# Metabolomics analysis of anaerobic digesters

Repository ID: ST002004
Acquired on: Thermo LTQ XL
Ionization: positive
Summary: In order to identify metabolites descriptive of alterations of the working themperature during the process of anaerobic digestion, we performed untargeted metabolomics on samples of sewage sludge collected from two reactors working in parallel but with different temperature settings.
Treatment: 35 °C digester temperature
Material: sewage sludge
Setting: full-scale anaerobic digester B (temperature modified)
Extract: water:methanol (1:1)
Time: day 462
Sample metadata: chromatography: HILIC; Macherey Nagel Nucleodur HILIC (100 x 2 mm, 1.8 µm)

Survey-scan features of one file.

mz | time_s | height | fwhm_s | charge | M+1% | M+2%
330.897 | 921 | 1.4e4 | 69 | - | - | -
391.224 | 921 | 1.4e4 | 27 | - | - | -
204.141 | 921 | 1.2e4 | 12 | - | - | -
82.026 | 921 | 8.0e3 | 5 | - | - | -
202.019 | 922 | 2.4e4 | 18 | - | - | -
104.992 | 922 | 1.7e4 | 66 | - | - | -
143.994 | 922 | 1.6e4 | 13 | - | - | -
356.940 | 922 | 1.2e4 | 27 | - | - | -
146.099 | 922 | 9.6e3 | 12 | - | - | -
158.012 | 923 | 3.3e5 | 7 | - | - | -
198.950 | 923 | 2.6e4 | 101 | - | - | -
241.528 | 923 | 2.2e4 | 23 | - | - | -
256.947 | 923 | 1.9e4 | 15 | - | - | -
200.031 | 923 | 1.8e4 | 8 | - | - | -
480.280 | 923 | 1.2e4 | 52 | - | - | -
219.037 | 923 | 4.0e4 | 108 | - | - | -
301.984 | 923 | 1.5e4 | 30 | - | - | -
590.425 | 923 | 1.3e4 | 27 | - | - | -
163.133 | 923 | 1.0e4 | 6 | - | - | -
268.103 | 923 | 9.8e3 | 17 | - | - | -
287.116 | 924 | 6.4e4 | 7 | - | - | -
200.018 | 924 | 3.7e4 | 5 | - | - | -
200.030 | 924 | 2.1e4 | 17 | - | - | -
268.097 | 924 | 1.9e4 | 8 | - | - | -
259.060 | 924 | 1.3e4 | 19 | - | - | -
102.034 | 924 | 1.1e4 | 18 | - | - | -
568.331 | 924 | 1.0e4 | 8 | - | - | -
172.907 | 924 | 9.5e3 | 8 | - | - | -
200.007 | 925 | 1.1e4 | 7 | - | - | -
162.989 | 925 | 9.1e3 | 7 | - | - | -
118.086 | 926 | 1.9e4 | 14 | - | - | -
218.150 | 926 | 8.7e3 | 11 | - | - | -
158.000 | 927 | 8.7e3 | 9 | - | - | -
180.987 | 927 | 7.9e3 | 9 | - | - | -
200.042 | 928 | 2.0e4 | 13 | - | - | -
164.140 | 928 | 1.4e4 | 30 | - | - | -
261.047 | 928 | 1.4e4 | 36 | - | - | -
391.284 | 928 | 1.2e4 | 23 | - | - | -
330.337 | 928 | 1.1e4 | 19 | - | - | -
258.971 | 928 | 1.1e4 | 8 | - | - | -
114.892 | 928 | 8.6e3 | 12 | - | - | -
199.001 | 928 | 8.2e3 | 11 | - | - | -
411.321 | 929 | 9.9e3 | 5 | - | - | -
157.975 | 929 | 8.1e3 | 6 | - | - | -
158.985 | 930 | 2.6e4 | 5 | - | - | -
114.091 | 930 | 1.9e4 | 17 | - | - | -
200.032 | 930 | 1.5e4 | 12 | - | - | -
326.066 | 931 | 1.2e4 | 7 | - | - | -
221.021 | 931 | 1.1e4 | 8 | - | - | -
153.089 | 932 | 1.2e4 | 8 | - | - | -
524.305 | 932 | 1.1e4 | 50 | - | - | -
98.964 | 932 | 8.3e3 | 13 | - | - | -
81.988 | 933 | 6.6e4 | 59 | - | - | -
256.951 | 933 | 1.8e4 | 8 | - | - | -
107.031 | 933 | 1.5e4 | 19 | - | - | -
112.896 | 933 | 1.4e4 | 4 | - | - | -
201.020 | 933 | 1.2e4 | 11 | - | - | -
391.224 | 933 | 1.1e4 | 4 | - | - | -
301.008 | 933 | 9.4e3 | 9 | - | - | -
200.027 | 934 | 4.6e4 | 27 | - | - | -
155.154 | 934 | 1.2e4 | 35 | - | - | -
60.057 | 934 | 9.8e3 | 42 | - | - | -
219.013 | 934 | 8.0e3 | 7 | - | - | -
287.116 | 935 | 6.0e4 | 13 | 1 | 17 | -
233.078 | 935 | 1.1e4 | 12 | - | - | -
200.063 | 935 | 9.5e3 | 17 | - | - | -
165.109 | 936 | 2.0e5 | 6 | 1 | 6 | -
74.096 | 936 | 1.1e5 | 20 | - | - | -
277.104 | 936 | 7.9e3 | 10 | - | - | -
257.968 | 937 | 1.1e4 | 10 | - | - | -
218.974 | 937 | 9.3e3 | 18 | - | - | -
479.276 | 938 | 3.7e4 | 106 | - | - | -
268.097 | 938 | 2.6e4 | 10 | - | - | -
146.093 | 938 | 2.4e4 | 13 | - | - | -
499.374 | 938 | 8.6e3 | 5 | - | - | -
415.957 | 938 | 7.8e3 | 8 | - | - | -
365.157 | 938 | 7.7e3 | 10 | - | - | -
151.096 | 938 | 1.6e4 | 71 | - | - | -
302.305 | 938 | 1.1e4 | 8 | - | - | -
139.988 | 938 | 9.6e3 | 20 | - | - | -
105.042 | 939 | 2.3e4 | 10 | - | - | -
147.112 | 939 | 1.0e4 | 31 | - | - | -
277.478 | 941 | 2.2e4 | 10 | - | - | -
546.400 | 941 | 1.5e4 | 6 | - | - | -
326.067 | 941 | 1.3e4 | 5 | - | - | -
109.076 | 941 | 1.2e4 | 16 | - | - | -
306.264 | 941 | 1.1e4 | 17 | - | - | -
163.132 | 941 | 1.0e4 | 23 | - | - | -
164.117 | 942 | 1.6e4 | 7 | - | - | -
568.331 | 942 | 1.3e4 | 5 | - | - | -
98.000 | 942 | 1.2e4 | 17 | - | - | -
222.026 | 942 | 9.5e3 | 4 | - | - | -
287.117 | 943 | 6.9e4 | 33 | - | - | -
164.106 | 943 | 4.6e4 | 14 | - | - | -
256.939 | 943 | 1.3e4 | 20 | - | - | -
143.994 | 943 | 1.2e4 | 27 | - | - | -
98.975 | 944 | 3.8e4 | 8 | - | - | -
158.985 | 944 | 2.2e4 | 19 | - | - | -
172.907 | 945 | 9.4e3 | 6 | - | - | -
112.896 | 946 | 1.8e4 | 13 | - | - | -
256.952 | 946 | 2.0e4 | 22 | - | - | -
524.305 | 946 | 1.3e4 | 12 | - | - | -
155.154 | 946 | 1.1e4 | 12 | - | - | -
415.957 | 946 | 9.9e3 | 8 | - | - | -
260.957 | 946 | 7.7e3 | 11 | - | - | -
200.018 | 948 | 4.0e4 | 23 | - | - | -
79.991 | 948 | 2.0e4 | 7 | - | - | -
436.944 | 948 | 1.1e4 | 7 | - | - | -
96.921 | 948 | 1.1e4 | 32 | - | - | -
146.093 | 949 | 1.5e4 | 5 | - | - | -
274.274 | 949 | 1.3e4 | 30 | - | - | -
296.927 | 949 | 1.1e4 | 13 | - | - | -
200.042 | 951 | 1.7e4 | 33 | - | - | -
414.321 | 951 | 1.7e4 | 15 | - | - | -
256.944 | 951 | 1.3e4 | 15 | - | - | -
391.224 | 951 | 1.3e4 | 16 | - | - | -
139.990 | 951 | 1.2e4 | 30 | - | - | -
164.118 | 951 | 1.1e4 | 4 | - | - | -
157.997 | 951 | 7.8e3 | 17 | - | - | -
242.284 | 952 | 5.9e4 | 474 | 1 | 18 | -
364.091 | 952 | 1.3e4 | 36 | - | - | -
365.157 | 952 | 1.3e4 | 9 | - | - | -
218.974 | 952 | 1.0e4 | 18 | - | - | -
90.525 | 953 | 1.3e4 | 31 | - | - | -
480.280 | 953 | 1.1e4 | 28 | - | - | -
258.971 | 953 | 8.2e3 | 9 | - | - | -
164.104 | 954 | 2.4e4 | 5 | - | - | -
90.526 | 954 | 1.1e4 | 15 | - | - | -
201.020 | 954 | 9.4e3 | 18 | - | - | -
81.520 | 954 | 1.7e4 | 11 | - | - | -
256.948 | 954 | 1.4e4 | 11 | - | - | -
200.105 | 954 | 9.0e3 | 12 | - | - | -
165.109 | 955 | 1.8e5 | 27 | - | - | -
112.895 | 955 | 2.5e4 | 18 | - | - | -
117.113 | 955 | 2.1e4 | 53 | - | - | -
104.107 | 955 | 1.6e4 | 25 | - | - | -
261.130 | 955 | 8.2e3 | 10 | - | - | -
199.941 | 955 | 7.8e3 | 5 | - | - | -
268.103 | 956 | 9.8e3 | 10 | - | - | -
98.975 | 957 | 2.7e4 | 6 | - | - | -
524.305 | 957 | 1.6e4 | 12 | - | - | -
200.030 | 957 | 1.6e4 | 23 | - | - | -
77.071 | 960 | 3.5e4 | 6 | - | - | -
185.021 | 960 | 1.1e4 | 22 | - | - | -
164.100 | 961 | 1.3e4 | 9 | - | - | -
330.336 | 961 | 1.1e4 | 71 | - | - | -
83.060 | 961 | 9.0e3 | 6 | - | - | -
503.375 | 962 | 8.9e3 | 14 | - | - | -
306.263 | 962 | 8.8e3 | 9 | - | - | -
74.096 | 962 | 1.2e5 | 30 | - | - | -
105.042 | 962 | 1.5e4 | 24 | - | - | -
261.047 | 962 | 1.0e4 | 6 | - | - | -
158.996 | 963 | 3.9e5 | 4 | - | - | -
158.012 | 963 | 2.1e5 | 6 | - | - | -
144.982 | 963 | 2.5e4 | 8 | - | - | -
590.425 | 964 | 1.3e4 | 47 | - | - | -
114.091 | 964 | 1.2e4 | 9 | - | - | -
232.929 | 964 | 1.1e4 | 36 | - | - | -
109.076 | 964 | 8.2e3 | 6 | - | - | -
282.014 | 965 | 9.1e3 | 7 | - | - | -
192.052 | 965 | 8.7e3 | 5 | - | - | -
104.107 | 966 | 1.8e4 | 33 | - | - | -
326.067 | 966 | 1.3e4 | 26 | - | - | -
204.141 | 966 | 1.1e4 | 15 | - | - | -
166.114 | 966 | 1.0e4 | 10 | - | - | -
206.992 | 966 | 1.0e4 | 22 | - | - | -
655.381 | 966 | 8.4e3 | 9 | - | - | -
130.159 | 967 | 7.8e4 | 77 | - | - | -
200.019 | 967 | 4.8e4 | 15 | - | - | -
507.328 | 967 | 2.3e4 | 20 | - | - | -
611.354 | 967 | 1.8e4 | 49 | - | - | -
455.347 | 967 | 1.5e4 | 28 | - | - | -
200.031 | 967 | 1.4e4 | 39 | - | - | -
200.013 | 967 | 1.3e4 | 6 | - | - | -
480.280 | 967 | 1.1e4 | 11 | - | - | -
143.994 | 967 | 9.3e3 | 10 | - | - | -
155.154 | 968 | 1.2e4 | 16 | - | - | -
59.061 | 969 | 2.1e4 | 7 | - | - | -
90.526 | 969 | 1.1e4 | 11 | - | - | -
159.015 | 969 | 9.0e3 | 5 | - | - | -
199.039 | 970 | 2.4e5 | 104 | - | - | -
294.929 | 970 | 5.9e4 | 114 | - | - | -
523.302 | 970 | 3.9e4 | 183 | - | - | -
546.399 | 970 | 2.9e4 | 10 | - | - | -
256.947 | 970 | 2.8e4 | 4 | - | - | -
213.934 | 970 | 2.5e4 | 16 | - | - | -
158.985 | 970 | 2.5e4 | 4 | - | - | -
66.149 | 970 | 2.0e4 | 15 | - | - | -
325.073 | 970 | 2.0e4 | 20 | - | - | -
241.528 | 970 | 1.9e4 | 7 | - | - | -
194.599 | 970 | 1.3e4 | 21 | - | - | -
81.520 | 970 | 1.1e4 | 10 | - | - | -
98.965 | 970 | 1.1e4 | 15 | - | - | -
178.125 | 970 | 2.6e4 | 24 | - | - | -
146.099 | 970 | 9.4e3 | 14 | - | - | -
273.167 | 970 | 8.3e3 | 11 | - | - | -
191.022 | 970 | 7.9e3 | 10 | - | - | -
286.119 | 971 | 2.8e4 | 8 | - | - | -
98.974 | 971 | 2.3e4 | 10 | - | - | -
240.015 | 971 | 1.5e4 | 11 | - | - | -
60.057 | 971 | 1.0e4 | 29 | - | - | -
321.131 | 971 | 9.1e3 | 17 | - | - | -
306.264 | 971 | 9.1e3 | 10 | - | - | -
83.060 | 971 | 8.1e3 | 11 | - | - | -
512.929 | 971 | 7.7e3 | 13 | - | - | -
118.086 | 972 | 3.0e4 | 9 | - | - | -
105.042 | 972 | 1.4e4 | 15 | - | - | -
185.021 | 972 | 1.0e4 | 12 | - | - | -
200.036 | 972 | 1.0e4 | 6 | - | - | -
114.892 | 972 | 9.3e3 | 10 | - | - | -
168.123 | 973 | 1.3e4 | 67 | - | - | -
158.000 | 973 | 1.0e4 | 29 | - | - | -
287.116 | 974 | 6.1e4 | 12 | - | - | -
524.306 | 974 | 1.3e4 | 57 | - | - | -
193.143 | 974 | 1.1e4 | 5 | - | - | -
96.921 | 974 | 9.8e3 | 18 | - | - | -
109.076 | 974 | 9.5e3 | 11 | - | - | -
217.105 | 974 | 9.0e3 | 9 | - | - | -
158.012 | 975 | 2.1e5 | 11 | - | - | -
256.939 | 975 | 1.4e4 | 29 | - | - | -
268.103 | 975 | 8.5e3 | 16 | - | - | -
166.116 | 975 | 8.2e3 | 4 | - | - | -
262.981 | 976 | 1.2e4 | 9 | - | - | -
172.908 | 977 | 8.1e3 | 7 | - | - | -
166.113 | 978 | 1.4e4 | 26 | - | - | -
143.994 | 978 | 9.3e3 | 8 | - | - | -
98.000 | 978 | 7.8e3 | 11 | - | - | -
158.996 | 978 | 3.4e5 | 9 | - | - | -
198.950 | 978 | 1.9e4 | 29 | - | - | -
232.929 | 978 | 1.1e4 | 11 | - | - | -
164.120 | 979 | 1.3e4 | 19 | - | - | -
370.295 | 980 | 1.5e4 | 5 | - | - | -
452.919 | 980 | 1.4e4 | 7 | - | - | -
241.528 | 980 | 1.1e4 | 4 | - | - | -
330.897 | 980 | 1.1e4 | 34 | - | - | -
60.057 | 980 | 8.8e3 | 11 | - | - | -
277.104 | 980 | 7.9e3 | 5 | - | - | -
200.105 | 980 | 7.9e3 | 15 | - | - | -
199.180 | 980 | 7.8e3 | 20 | - | - | -
384.082 | 981 | 2.4e4 | 38 | - | - | -
259.059 | 981 | 8.8e3 | 7 | - | - | -
98.975 | 982 | 2.2e4 | 16 | - | - | -
112.895 | 982 | 2.1e4 | 28 | - | - | -
655.382 | 982 | 8.9e3 | 10 | - | - | -
74.096 | 983 | 1.1e5 | 10 | - | - | -
158.985 | 983 | 1.9e4 | 10 | - | - | -
114.892 | 983 | 1.4e4 | 12 | - | - | -
572.941 | 983 | 1.1e4 | 9 | - | - | -
365.157 | 983 | 8.1e3 | 9 | - | - | -
164.106 | 985 | 5.2e4 | 7 | - | - | -
256.954 | 985 | 1.2e4 | 5 | - | - | -
240.015 | 985 | 1.1e4 | 17 | - | - | -
165.965 | 986 | 1.3e4 | 20 | - | - | -
158.996 | 986 | 3.3e5 | 4 | - | - | -
59.059 | 986 | 3.6e4 | 9 | - | - | -
98.975 | 986 | 2.1e4 | 12 | - | - | -
185.021 | 986 | 1.1e4 | 20 | - | - | -
287.116 | 987 | 6.3e4 | 11 | 1 | 17 | -
200.019 | 987 | 3.3e4 | 34 | - | - | -
200.028 | 987 | 3.1e4 | 11 | - | - | -
153.090 | 987 | 1.4e4 | 24 | - | - | -
104.107 | 987 | 1.4e4 | 11 | - | - | -
306.264 | 987 | 1.0e4 | 6 | - | - | -
199.941 | 987 | 8.1e3 | 25 | - | - | -
158.012 | 988 | 2.0e5 | 22 | 1 | 5 | -
218.996 | 988 | 3.0e4 | 13 | - | - | -
118.086 | 988 | 2.4e4 | 12 | - | - | -
206.991 | 988 | 1.2e4 | 13 | - | - | -
191.022 | 988 | 1.1e4 | 41 | - | - | -
568.332 | 989 | 1.2e4 | 11 | - | - | -
274.273 | 989 | 1.1e4 | 14 | - | - | -
83.060 | 989 | 1.1e4 | 11 | - | - | -
72.879 | 989 | 9.6e3 | 23 | - | - | -
200.105 | 989 | 8.1e3 | 11 | - | - | -
551.354 | 989 | 7.5e3 | 10 | - | - | -
218.033 | 990 | 3.8e5 | 16 | - | - | -
243.287 | 990 | 1.3e4 | 72 | - | - | -
242.087 | 990 | 1.0e4 | 14 | - | - | -
146.095 | 991 | 1.2e4 | 12 | - | - | -
150.094 | 991 | 8.8e3 | 16 | - | - | -
98.000 | 991 | 8.0e3 | 4 | - | - | -
267.171 | 992 | 1.2e4 | 12 | - | - | -
165.115 | 992 | 8.4e3 | 6 | - | - | -
139.991 | 993 | 1.3e4 | 38 | - | - | -
164.106 | 994 | 5.2e4 | 4 | - | - | -
112.895 | 994 | 2.5e4 | 20 | - | - | -
114.091 | 994 | 1.7e4 | 12 | - | - | -
104.992 | 994 | 1.7e4 | 21 | - | - | -
159.999 | 994 | 1.4e4 | 25 | - | - | -
256.939 | 994 | 1.1e4 | 12 | - | - | -
256.945 | 994 | 1.0e4 | 13 | - | - | -
165.050 | 994 | 9.5e3 | 5 | - | - | -
143.994 | 994 | 8.5e3 | 17 | - | - | -
192.141 | 994 | 4.2e4 | 43 | - | - | -
256.950 | 994 | 1.1e4 | 26 | - | - | -
109.076 | 994 | 1.1e4 | 8 | - | - | -
286.107 | 994 | 1.0e4 | 15 | - | - | -
165.109 | 995 | 1.4e5 | 4 | - | - | -
124.087 | 995 | 1.3e4 | 12 | - | - | -
480.279 | 995 | 9.9e3 | 4 | - | - | -
146.099 | 995 | 9.1e3 | 4 | - | - | -
59.061 | 996 | 2.6e4 | 4 | - | - | -
356.472 | 996 | 1.3e4 | 23 | - | - | -
183.061 | 996 | 1.0e4 | 9 | - | - | -
200.031 | 996 | 1.0e4 | 7 | - | - | -
60.057 | 996 | 9.6e3 | 11 | - | - | -
232.929 | 996 | 8.4e3 | 8 | - | - | -
81.520 | 998 | 1.3e4 | 15 | - | - | -
74.096 | 999 | 1.2e5 | 44 | - | - | -
98.975 | 1000 | 2.5e4 | 11 | - | - | -
158.000 | 1000 | 9.3e3 | 7 | - | - | -
117.113 | 1001 | 2.2e4 | 8 | - | - | -
590.425 | 1001 | 9.1e3 | 7 | - | - | -
101.071 | 1002 | 6.3e4 | 142 | - | - | -
118.086 | 1002 | 3.5e4 | 43 | - | - | -
414.321 | 1002 | 1.5e4 | 28 | - | - | -
320.979 | 1002 | 1.2e4 | 9 | - | - | -
105.042 | 1002 | 1.2e4 | 28 | - | - | -
167.964 | 1002 | 1.0e4 | 28 | - | - | -
262.981 | 1002 | 9.5e3 | 19 | - | - | -
165.050 | 1002 | 9.5e3 | 7 | - | - | -
655.381 | 1002 | 8.0e3 | 18 | - | - | -
158.012 | 1003 | 1.6e5 | 4 | - | - | -
158.985 | 1003 | 1.7e4 | 23 | - | - | -
200.031 | 1003 | 1.0e4 | 21 | - | - | -
139.992 | 1003 | 9.8e3 | 12 | - | - | -
146.980 | 1005 | 2.3e4 | 25 | - | - | -
204.995 | 1005 | 2.3e4 | 71 | - | - | -
325.073 | 1005 | 1.7e4 | 22 | - | - | -
232.928 | 1005 | 1.0e4 | 5 | - | - | -
358.368 | 1005 | 8.8e3 | 18 | - | - | -
218.033 | 1006 | 3.3e5 | 73 | - | - | -
87.091 | 1006 | 5.1e4 | 32 | - | - | -
200.014 | 1006 | 1.1e4 | 12 | - | - | -
223.005 | 1007 | 1.0e4 | 23 | - | - | -
168.122 | 1008 | 1.4e4 | 11 | - | - | -
155.154 | 1008 | 1.3e4 | 31 | - | - | -
277.104 | 1008 | 1.2e4 | 8 | - | - | -
512.930 | 1008 | 8.5e3 | 6 | - | - | -
176.139 | 1009 | 3.5e4 | 78 | - | - | -
117.113 | 1009 | 2.3e4 | 14 | - | - | -
274.274 | 1009 | 1.7e4 | 8 | - | - | -
114.892 | 1009 | 1.3e4 | 21 | - | - | -
199.001 | 1009 | 1.1e4 | 22 | - | - | -
105.042 | 1009 | 9.9e3 | 5 | - | - | -
158.996 | 1010 | 2.6e5 | 10 | - | - | -
204.141 | 1010 | 1.1e4 | 44 | - | - | -
286.105 | 1010 | 8.5e3 | 10 | - | - | -
158.012 | 1010 | 1.7e5 | 16 | - | - | -
199.180 | 1010 | 9.6e3 | 15 | - | - | -
356.351 | 1010 | 7.6e3 | 5 | - | - | -
287.116 | 1011 | 7.1e4 | 27 | - | - | -
112.895 | 1011 | 2.5e4 | 11 | - | - | -
307.488 | 1011 | 1.6e4 | 32 | - | - | -
568.331 | 1011 | 1.4e4 | 17 | - | - | -
72.879 | 1011 | 8.5e3 | 47 | - | - | -
222.005 | 1012 | 3.0e4 | 52 | - | - | -
146.093 | 1012 | 2.0e4 | 14 | - | - | -
104.992 | 1012 | 1.3e4 | 14 | - | - | -
286.108 | 1012 | 1.3e4 | 9 | - | - | -
286.120 | 1012 | 1.2e4 | 11 | - | - | -
208.990 | 1012 | 1.1e4 | 36 | - | - | -
240.015 | 1012 | 9.4e3 | 16 | - | - | -
185.021 | 1012 | 8.1e3 | 15 | - | - | -
279.159 | 1014 | 2.2e4 | 41 | - | - | -
124.095 | 1014 | 2.0e4 | 5 | - | - | -
455.347 | 1014 | 1.4e4 | 24 | - | - | -
114.091 | 1014 | 1.2e4 | 9 | - | - | -
158.996 | 1015 | 2.4e5 | 10 | - | - | -
120.966 | 1015 | 5.6e4 | 45 | - | - | -
98.975 | 1015 | 1.9e4 | 16 | - | - | -
242.087 | 1015 | 1.1e4 | 4 | - | - | -
64.015 | 1016 | 4.1e5 | 8 | 1 | 2 | -
463.302 | 1016 | 2.2e4 | 19 | - | - | -
159.999 | 1018 | 8.8e3 | 7 | - | - | -
98.975 | 1018 | 1.9e4 | 13 | - | - | -
87.091 | 1019 | 3.3e4 | 6 | - | - | -
114.091 | 1020 | 1.7e4 | 41 | - | - | -
455.348 | 1020 | 1.5e4 | 31 | - | - | -
146.093 | 1020 | 1.3e4 | 11 | - | - | -
277.104 | 1020 | 8.9e3 | 6 | - | - | -
164.115 | 1021 | 2.0e4 | 25 | - | - | -
143.994 | 1021 | 1.3e4 | 5 | - | - | -
183.061 | 1021 | 1.1e4 | 19 | - | - | -
150.094 | 1021 | 1.1e4 | 17 | - | - | -
268.103 | 1021 | 9.8e3 | 10 | - | - | -
391.224 | 1021 | 9.5e3 | 5 | - | - | -
330.336 | 1021 | 7.6e3 | 9 | - | - | -
165.051 | 1021 | 7.5e3 | 9 | - | - | -
64.015 | 1023 | 4.2e5 | 9 | - | - | -
204.141 | 1023 | 1.2e4 | 11 | - | - | -
256.949 | 1023 | 8.3e3 | 6 | - | - | -
158.996 | 1024 | 2.2e5 | 6 | - | - | -
206.991 | 1024 | 1.3e4 | 73 | - | - | -
195.122 | 1024 | 1.0e4 | 10 | - | - | -
325.073 | 1025 | 1.9e4 | 28 | - | - | -
98.975 | 1025 | 1.6e4 | 8 | - | - | -
158.012 | 1026 | 1.5e5 | 42 | - | - | -
164.118 | 1026 | 1.2e4 | 6 | - | - | -
164.099 | 1026 | 9.9e3 | 10 | - | - | -
